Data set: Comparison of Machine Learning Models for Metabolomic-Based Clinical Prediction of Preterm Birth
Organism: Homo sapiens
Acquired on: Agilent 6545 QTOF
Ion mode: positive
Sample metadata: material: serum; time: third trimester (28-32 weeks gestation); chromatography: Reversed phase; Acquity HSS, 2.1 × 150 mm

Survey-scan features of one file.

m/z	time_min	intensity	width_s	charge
74.032	0.74	8.5e2	3	-
126.999	0.75	1.9e3	3	1
168.025	0.75	1.4e3	4	-
66.018	0.75	1.2e3	3	-
157.083	0.75	8.8e2	29	-
82.014	0.75	7.8e2	3	-
74.531	0.75	6.5e2	3	-
73.532	0.76	3.8e3	4	-
91.014	0.76	3.1e3	3	-
68.982	0.76	1.2e3	3	-
223.988	0.76	6.9e2	4	-
161.029	0.76	5.6e2	4	-
130.086	0.77	3.8e3	2	-
309.164	0.77	2.6e3	2	-
133.097	0.77	2.2e3	2	-
295.148	0.77	1.2e3	2	-
146.081	0.77	9.5e2	2	-
116.070	0.77	1.7e3	2	-
170.093	0.78	8.4e2	4	-
310.186	0.78	8.1e2	2	-
146.165	0.78	7.3e2	6	-
220.934	0.79	6.8e2	3	-
169.094	0.79	1.7e3	4	-
272.944	0.79	1.4e3	2	-
204.956	0.79	1.1e3	2	-
331.146	0.79	7.4e2	3	-
340.930	0.79	6.8e2	3	-
288.921	0.79	5.8e2	3	-
243.941	0.79	5.6e2	3	-
189.160	0.80	2.3e3	4	-
156.077	0.80	1.7e3	5	-
408.918	0.80	6.8e2	3	-
161.128	0.81	5.4e2	4	-
395.037	0.81	5.7e2	3	-
287.070	0.81	5.3e2	3	-
531.011	0.81	5.3e2	3	-
177.061	0.82	1.6e3	3	-
259.063	0.82	1.1e3	3	-
804.842	0.82	9.2e2	2	-
427.149	0.82	6.7e2	2	-
212.039	0.82	5.9e2	4	-
353.128	0.82	5.9e2	3	-
327.050	0.82	3.0e3	3	-
974.810	0.82	2.2e3	2	-
872.829	0.82	7.3e2	2	-
200.040	0.82	6.9e2	3	-
313.034	0.82	5.7e2	3	-
514.873	0.82	5.3e2	2	-
242.925	0.83	4.1e3	3	-
906.823	0.83	3.7e3	2	-
668.868	0.83	1.3e3	2	-
736.855	0.83	1.1e3	2	-
378.899	0.83	9.9e2	3	-
600.880	0.83	7.3e2	2	-
448.178	0.83	2.5e3	1	-
454.201	0.83	1.1e3	1	-
446.885	0.83	9.4e2	3	-
310.911	0.83	7.5e2	3	-
484.052	0.84	2.6e3	3	-
420.883	0.85	3.8e3	1	-
352.896	0.85	3.3e3	2	-
221.018	0.85	3.1e3	4	-
488.870	0.85	2.9e3	1	-
556.858	0.85	2.1e3	1	-
624.845	0.85	1.8e3	1	-
354.893	0.85	9.1e2	1	-
552.040	0.85	8.3e2	2	-
410.854	0.85	1.5e3	1	-
284.909	0.85	1.4e3	2	-
478.841	0.85	1.1e3	1	-
546.828	0.85	7.9e2	1	-
191.040	0.85	7.8e2	6	-
412.851	0.85	7.5e2	2	-
480.838	0.85	7.0e2	1	-
344.865	0.85	6.0e2	2	-
342.867	0.86	8.8e2	2	-
274.880	0.86	8.2e2	3	-
232.896	0.86	7.7e2	2	-
406.037	0.86	5.7e2	3	-
208.891	0.86	9.9e2	3	-
400.825	0.86	7.0e2	2	-
605.180	0.87	3.1e3	3	-
402.823	0.87	7.1e2	2	-
364.052	0.87	7.1e2	3	-
206.894	0.87	1.9e3	3	-
391.120	0.87	8.7e2	2	-
134.018	0.88	6.3e2	3	-
225.034	0.89	6.1e2	2	-
264.851	0.89	6.0e2	3	-
266.849	0.89	5.8e2	2	-
137.070	0.90	1.3e3	4	-
60.080	0.90	5.4e2	3	-
219.026	0.91	1.3e3	4	-
227.124	0.91	1.7e3	2	-
193.154	0.91	1.3e3	1	-
372.736	0.91	1.1e3	3	-
314.778	0.91	1.0e3	4	-
430.694	0.91	8.1e2	3	-
156.042	0.91	6.7e2	3	-
96.922	0.91	5.6e2	8	-
